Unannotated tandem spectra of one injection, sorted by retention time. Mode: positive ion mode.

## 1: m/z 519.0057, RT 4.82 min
103.079|314;
177.108|151;
216.137|169;
226.949|149;
231.052|175;
247.936|169;
333.840|160;
421.508|158;
439.466|212;
451.489|209;
477.510|209;
490.301|172;
498.489|974;
498.988|155;
507.497|999;
507.994|282;
516.502|273;
516.971|205

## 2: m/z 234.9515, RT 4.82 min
91.058|710;
134.012|558;
151.076|368;
166.929|505;
181.105|689;
193.946|610;
207.053|379;
213.078|184;
233.039|536;
234.950|999

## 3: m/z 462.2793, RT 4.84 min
103.076|93;
117.091|86;
118.092|46;
147.102|46;
177.109|78;
191.129|67;
192.135|43;
350.878|62;
374.819|57;
392.818|43;
410.842|47;
446.858|155;
451.210|52;
459.272|172;
459.803|107;
460.268|50;
460.769|55;
462.280|999

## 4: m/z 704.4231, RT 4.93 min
103.075|71;
117.090|65;
147.105|28;
177.115|36;
221.137|35;
259.155|30;
283.169|29;
311.702|22;
328.193|22;
364.147|24;
536.309|21;
546.013|28;
547.347|22;
584.848|23;
600.237|31;
701.941|79;
702.454|52;
704.422|999

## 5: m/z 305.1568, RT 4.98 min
83.049|91;
144.940|26;
171.080|60;
211.064|21;
228.052|42;
237.105|48;
237.870|70;
251.235|45;
268.270|60;
275.131|56;
279.880|27;
286.900|19;
287.213|23;
287.781|18;
288.183|69;
303.126|39;
303.162|53;
305.155|999

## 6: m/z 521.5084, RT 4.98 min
248.999|151;
260.952|178;
310.910|174;
320.916|161;
321.940|217;
322.884|198;
366.835|151;
387.839|153;
395.477|168;
474.797|164;
476.832|185;
480.758|160;
498.491|606;
507.494|999;
507.994|177;
508.016|204;
510.811|204;
519.338|185

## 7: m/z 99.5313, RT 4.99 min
79.018|999;
88.023|466;
97.004|253;
97.029|712

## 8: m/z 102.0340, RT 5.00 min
79.019|554;
84.958|999;
88.024|294;
97.029|311

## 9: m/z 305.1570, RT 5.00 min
137.056|49;
189.058|76;
203.129|65;
219.060|85;
224.891|76;
234.143|54;
239.001|59;
242.907|75;
243.045|32;
252.910|49;
262.087|52;
264.087|59;
267.916|73;
276.925|74;
285.270|58;
305.156|999

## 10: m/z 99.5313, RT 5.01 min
79.019|583;
80.991|86;
82.026|153;
88.022|553;
88.084|36;
97.030|999

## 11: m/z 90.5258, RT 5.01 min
79.019|436;
79.518|133;
88.023|999;
88.158|67;
88.840|48

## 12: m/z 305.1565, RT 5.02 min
111.112|101;
137.062|272;
175.077|103;
182.150|75;
189.049|52;
207.109|125;
214.954|65;
231.941|91;
250.949|98;
258.929|61;
263.097|71;
266.167|106;
268.913|116;
280.964|98;
285.286|57;
289.274|57;
297.890|105;
305.154|999

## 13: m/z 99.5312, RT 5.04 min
78.996|102;
79.022|73;
88.023|999;
97.029|627

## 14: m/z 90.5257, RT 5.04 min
79.017|433;
80.042|336;
88.026|999

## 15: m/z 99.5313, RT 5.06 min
79.017|791;
88.023|381;
91.030|239;
97.028|999

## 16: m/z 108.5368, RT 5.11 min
80.018|94;
87.001|188;
88.021|999;
89.962|437;
97.029|318

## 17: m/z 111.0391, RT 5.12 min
90.527|409;
91.028|197;
96.151|74;
99.530|999;
101.533|136

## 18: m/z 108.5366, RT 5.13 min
87.002|139;
88.508|186;
89.507|245;
90.522|233;
97.026|245;
98.510|683;
99.532|999;
108.536|251

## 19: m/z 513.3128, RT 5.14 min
89.061|92;
103.076|75;
117.091|82;
131.110|30;
147.100|35;
202.118|35;
219.155|34;
233.900|44;
280.925|32;
382.855|38;
451.482|41;
465.834|50;
498.490|63;
507.499|97;
509.004|31;
510.808|85;
511.306|44;
513.313|999

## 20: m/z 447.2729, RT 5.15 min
117.092|119;
167.085|54;
260.156|55;
271.920|75;
302.862|52;
315.329|62;
335.174|68;
350.869|55;
385.149|64;
398.866|61;
405.344|53;
410.830|95;
426.849|81;
428.836|103;
444.768|271;
445.272|128;
445.735|69;
447.271|999

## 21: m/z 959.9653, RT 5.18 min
191.058|66;
218.066|59;
237.144|80;
269.996|74;
458.174|62;
469.941|73;
593.297|94;
671.339|72;
693.954|101;
727.025|111;
761.178|66;
802.415|70;
804.999|82;
904.044|65;
920.920|62;
942.411|63;
958.002|83;
959.973|999

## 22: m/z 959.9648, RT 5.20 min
341.916|104;
400.103|79;
479.268|83;
480.796|132;
547.149|69;
717.335|75;
729.411|80;
778.202|78;
814.327|126;
818.668|94;
818.987|86;
829.667|78;
865.386|75;
875.763|95;
902.403|132;
903.173|80;
956.149|97;
959.964|999

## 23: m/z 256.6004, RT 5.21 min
107.082|232;
160.046|369;
169.053|779;
178.051|235;
181.161|309;
184.912|102;
184.953|299;
202.923|134;
212.911|67;
234.951|290;
236.094|477;
236.960|213;
239.148|325;
245.112|67;
254.091|999;
254.763|95;
254.955|442;
255.093|223

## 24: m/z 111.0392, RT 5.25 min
74.978|622;
92.939|323;
97.030|999;
97.079|53

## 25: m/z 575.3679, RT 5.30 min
87.080|267;
89.060|204;
101.061|203;
103.075|565;
117.092|731;
131.106|163;
133.085|488;
147.101|548;
161.116|460;
177.112|215;
187.114|165;
202.115|231;
382.865|185;
505.301|228;
542.322|261;
542.833|287;
573.320|999;
573.821|519

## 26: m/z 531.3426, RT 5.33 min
89.059|337;
103.076|999;
117.091|496;
133.085|283;
147.105|657;
151.084|181;
175.133|177;
177.114|210;
191.133|285;
205.145|367;
213.152|203;
319.190|237;
359.909|229;
421.243|177;
498.486|191;
507.497|350;
529.291|719;
529.799|458

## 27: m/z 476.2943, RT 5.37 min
89.061|29;
103.075|51;
133.085|46;
161.118|28;
180.113|28;
188.125|28;
206.159|23;
238.146|31;
327.184|24;
328.684|22;
398.947|26;
446.854|31;
459.333|22;
473.291|63;
473.794|57;
474.295|41;
474.316|42;
476.295|999

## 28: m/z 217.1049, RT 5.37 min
105.033|139;
106.038|40;
157.088|28;
189.050|67;
201.065|47;
209.948|71;
217.104|999

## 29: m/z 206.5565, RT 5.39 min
105.034|999;
106.040|75;
143.135|63;
147.075|142;
160.992|315;
161.021|140;
172.964|158;
175.956|209;
179.003|177;
186.974|84;
187.102|133;
188.971|294;
193.048|128;
195.049|154;
197.012|140;
197.034|75;
203.056|126

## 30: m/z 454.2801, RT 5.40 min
103.074|231;
117.091|184;
161.120|163;
195.113|115;
199.098|140;
219.110|119;
263.885|145;
281.895|119;
283.824|118;
353.809|116;
359.861|161;
383.176|110;
419.254|112;
426.978|116;
451.283|119;
451.780|135;
452.778|140;
454.279|999

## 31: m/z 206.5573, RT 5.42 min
105.033|999;
105.055|185;
106.038|305;
111.119|141;
113.989|115;
134.011|217;
152.955|202;
162.116|185;
166.950|205;
168.023|234;
179.002|200;
183.180|261;
188.973|431;
197.112|331;
204.049|132

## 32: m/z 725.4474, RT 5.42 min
103.076|26;
133.084|36;
147.099|34;
147.113|20;
209.128|15;
235.151|14;
317.155|13;
366.176|14;
431.262|13;
659.385|14;
667.379|17;
722.436|56;
722.963|60;
723.354|14;
723.467|74;
723.519|16;
723.943|14;
725.447|999

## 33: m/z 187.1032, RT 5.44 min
113.983|746;
130.992|482;
134.011|666;
134.947|477;
152.953|626;
168.019|362;
169.016|511;
181.031|442;
183.172|999;
187.102|373

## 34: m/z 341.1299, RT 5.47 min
110.979|120;
141.014|120;
163.072|152;
190.952|364;
193.111|175;
208.966|180;
233.892|155;
273.852|124;
277.882|197;
292.897|143;
298.896|134;
323.113|150;
325.107|149;
330.396|115;
338.683|197;
338.920|150;
339.239|146;
341.128|999

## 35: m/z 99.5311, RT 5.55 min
79.018|222;
87.006|124;
88.024|999;
97.028|412

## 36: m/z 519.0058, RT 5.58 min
103.073|330;
117.086|171;
147.099|203;
173.098|146;
184.072|143;
191.129|195;
395.484|221;
442.477|199;
496.300|151;
498.496|555;
499.493|169;
507.494|999;
508.007|371;
508.501|161;
516.509|207;
516.626|308;
516.951|214;
519.000|186

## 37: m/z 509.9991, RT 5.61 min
103.076|183;
117.091|197;
133.085|204;
134.089|174;
147.098|135;
161.114|164;
208.784|136;
247.934|160;
310.832|141;
313.127|149;
386.473|164;
447.270|133;
461.273|183;
498.487|183;
498.994|208;
507.274|141;
507.496|999;
507.940|250

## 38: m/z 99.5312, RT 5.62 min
79.017|250;
80.992|124;
88.024|999;
88.096|47;
91.019|153;
97.029|749;
97.988|181;
98.028|152

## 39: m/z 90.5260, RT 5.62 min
79.017|999;
88.023|390;
88.077|199

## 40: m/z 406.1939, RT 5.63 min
155.077|31;
192.980|29;
224.113|31;
260.917|25;
268.265|34;
271.187|23;
283.826|33;
295.206|27;
302.874|25;
319.916|62;
337.879|28;
370.875|42;
380.847|24;
380.985|32;
388.184|316;
388.909|38;
389.182|80;
406.193|999

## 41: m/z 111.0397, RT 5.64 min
88.022|999;
92.986|339;
99.017|327

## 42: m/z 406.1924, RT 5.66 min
223.933|112;
232.933|87;
241.947|73;
251.171|65;
286.360|62;
292.903|72;
294.880|69;
312.218|73;
315.880|59;
323.804|62;
327.220|68;
332.849|82;
386.884|121;
388.186|341;
389.190|168;
397.878|87;
398.846|64;
406.193|999

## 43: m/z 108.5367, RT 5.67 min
79.019|999;
88.021|585;
91.968|401;
97.022|769;
97.042|151

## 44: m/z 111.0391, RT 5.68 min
87.006|140;
90.526|999;
97.029|247;
98.511|311;
99.530|389;
99.601|131;
108.533|99

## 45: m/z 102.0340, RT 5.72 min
79.018|234;
84.960|497;
88.023|999;
97.026|288

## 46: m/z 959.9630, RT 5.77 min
195.143|47;
233.072|69;
331.174|61;
402.267|53;
473.179|47;
668.276|59;
786.690|51;
796.658|61;
809.131|87;
832.967|60;
840.614|49;
852.644|58;
882.779|80;
886.056|47;
907.401|51;
926.658|51;
948.336|71;
959.967|999

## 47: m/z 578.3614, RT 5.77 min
103.074|27;
117.091|35;
131.110|41;
238.142|28;
303.200|25;
322.820|25;
329.185|28;
389.221|24;
413.711|26;
451.083|24;
452.775|26;
465.234|23;
531.993|24;
575.352|101;
575.863|30;
576.346|24;
576.382|60;
578.361|999

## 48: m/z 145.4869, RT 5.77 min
99.008|424;
108.904|201;
121.964|370;
123.967|351;
133.981|999;
138.990|410;
142.985|410

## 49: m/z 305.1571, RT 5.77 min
212.234|58;
213.043|55;
219.183|23;
220.913|51;
230.924|54;
243.144|19;
281.931|46;
285.152|29;
294.966|64;
305.156|999

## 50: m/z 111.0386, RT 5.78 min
79.019|744;
88.023|999

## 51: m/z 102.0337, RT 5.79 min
80.938|70;
84.961|784;
88.023|999;
97.027|523

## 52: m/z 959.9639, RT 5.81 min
249.010|69;
305.000|54;
622.894|63;
660.227|54;
721.536|59;
728.974|74;
759.472|50;
768.195|53;
803.166|69;
816.480|62;
821.141|52;
850.683|50;
872.825|78;
934.295|73;
942.017|63;
947.941|56;
958.008|73;
959.970|999

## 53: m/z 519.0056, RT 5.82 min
117.089|247;
211.055|168;
263.182|161;
272.895|172;
321.935|192;
374.112|159;
395.486|250;
433.938|178;
453.947|280;
459.826|166;
491.911|159;
498.486|501;
507.499|999;
508.006|309;
516.329|192;
517.001|225;
517.374|166;
519.001|265

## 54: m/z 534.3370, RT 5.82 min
102.090|51;
103.076|102;
117.091|42;
161.112|56;
165.105|39;
167.105|41;
192.138|44;
271.924|56;
306.847|42;
438.852|41;
467.841|55;
488.791|38;
520.536|69;
531.329|63;
531.673|40;
531.836|60;
532.389|45;
534.335|999

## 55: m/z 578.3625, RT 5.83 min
89.059|237;
103.077|141;
117.093|216;
165.093|163;
203.126|162;
283.167|176;
313.712|158;
369.384|165;
376.796|141;
391.724|135;
417.777|141;
426.853|138;
432.845|146;
449.379|203;
453.934|145;
575.346|149;
576.675|219;
578.362|999

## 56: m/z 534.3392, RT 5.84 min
103.076|147;
117.088|84;
152.105|78;
167.089|78;
271.921|96;
272.930|75;
273.817|86;
277.849|94;
284.136|95;
311.203|75;
340.724|79;
389.853|75;
429.836|79;
460.312|75;
498.995|89;
531.320|83;
531.839|112;
534.336|999

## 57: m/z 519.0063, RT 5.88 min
103.076|56;
155.099|79;
228.909|57;
285.193|59;
290.905|59;
316.856|65;
330.975|75;
365.357|62;
368.974|59;
374.788|57;
384.824|85;
428.840|74;
453.964|68;
473.374|79;
498.499|210;
507.503|316;
516.502|206;
517.333|999

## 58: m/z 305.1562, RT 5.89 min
107.071|100;
213.238|56;
243.877|100;
269.924|39;
275.171|41;
276.177|92;
276.929|89;
305.157|999

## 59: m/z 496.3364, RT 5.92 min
184.078|289;
214.928|999;
233.066|300;
260.161|507;
273.924|338;
283.241|285;
349.836|300;
367.942|285;
370.776|360;
371.993|466;
383.927|383;
401.367|402;
402.158|282;
408.184|312;
456.327|330;
480.036|387;
483.844|440;
496.329|635

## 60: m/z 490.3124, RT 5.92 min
87.052|106;
89.068|103;
103.089|110;
117.089|369;
174.029|106;
177.139|120;
220.937|145;
223.099|156;
255.104|103;
383.871|119;
389.006|120;
400.384|120;
481.258|135;
487.307|187;
487.802|303;
488.308|135;
488.360|147;
490.318|999

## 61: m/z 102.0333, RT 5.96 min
79.017|110;
84.960|999;
88.024|485;
97.027|482;
100.033|250

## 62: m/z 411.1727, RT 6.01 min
143.106|119;
225.151|149;
251.935|122;
259.155|175;
264.892|121;
279.181|154;
283.169|134;
287.209|122;
305.202|218;
331.215|373;
351.224|126;
362.018|141;
368.886|143;
381.022|169;
393.169|200;
398.874|183;
409.214|158;
411.169|999

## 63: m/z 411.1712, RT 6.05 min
117.091|85;
190.165|70;
225.157|102;
243.162|153;
279.185|91;
313.199|66;
320.839|67;
331.178|63;
331.219|171;
331.371|67;
332.217|176;
349.227|76;
370.882|108;
391.843|71;
393.158|162;
395.202|75;
396.944|102;
411.174|999

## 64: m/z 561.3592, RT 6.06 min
87.080|319;
89.060|226;
103.073|380;
117.089|382;
133.083|728;
161.116|298;
233.078|242;
285.114|246;
349.895|638;
384.248|233;
393.163|233;
446.847|244;
485.956|242;
529.080|276;
549.089|233;
550.301|282;
559.315|260;
561.356|999

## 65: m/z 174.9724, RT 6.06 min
115.973|184;
155.956|246;
156.960|137;
158.971|166;
165.121|196;
166.954|200;
174.976|999

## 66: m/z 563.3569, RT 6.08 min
81.030|162;
89.074|127;
103.075|104;
131.107|173;
177.109|147;
200.072|114;
233.070|107;
245.132|129;
305.365|126;
310.202|114;
323.888|104;
362.828|101;
512.955|128;
542.581|132;
557.096|106;
560.812|143;
561.363|142;
563.361|999

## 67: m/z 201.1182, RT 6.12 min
137.131|333;
150.008|391;
155.105|381;
168.018|999;
181.984|290;
185.814|130;
186.025|555;
191.031|680;
191.130|111;
193.191|492

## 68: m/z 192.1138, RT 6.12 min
113.986|729;
131.990|202;
150.004|779;
157.022|293;
168.021|861;
172.955|472;
174.033|500;
174.970|999;
174.991|376;
175.098|243;
186.038|541;
190.110|289

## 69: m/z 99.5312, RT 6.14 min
79.014|279;
88.024|999;
90.019|144;
91.023|118;
97.028|619

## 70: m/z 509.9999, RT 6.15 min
95.012|247;
247.132|183;
315.180|189;
321.922|285;
402.785|172;
413.905|266;
431.831|201;
462.324|268;
463.274|177;
486.950|208;
498.493|962;
499.007|322;
499.455|183;
502.482|203;
503.799|172;
507.328|226;
507.500|999;
508.300|185

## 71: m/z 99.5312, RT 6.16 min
79.020|444;
88.023|999;
91.061|56;
97.029|669

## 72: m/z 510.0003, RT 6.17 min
115.088|294;
177.118|389;
203.093|312;
219.116|320;
233.070|316;
246.924|320;
288.097|356;
325.058|320;
444.220|356;
460.491|410;
480.973|421;
489.818|345;
489.872|323;
498.501|625;
499.519|352;
507.503|999;
508.012|676;
508.349|320

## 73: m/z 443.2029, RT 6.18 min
181.050|139;
190.086|109;
214.923|122;
218.907|119;
240.981|215;
244.974|145;
330.142|181;
356.879|163;
365.148|127;
370.301|143;
392.137|143;
401.169|137;
414.841|163;
423.050|123;
424.513|171;
437.184|317;
441.287|157;
443.202|999

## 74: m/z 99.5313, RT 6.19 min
81.395|79;
81.523|152;
88.023|545;
90.527|382;
97.025|24;
99.532|999

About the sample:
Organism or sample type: Homo sapiens
Acquired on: maXis
Material: facial skin swab
Clinical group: healthy
Method: C18 reverse phase, ESI positive, maXis
Extract: ethanol-water 1:1
Data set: Shiseido skin samples
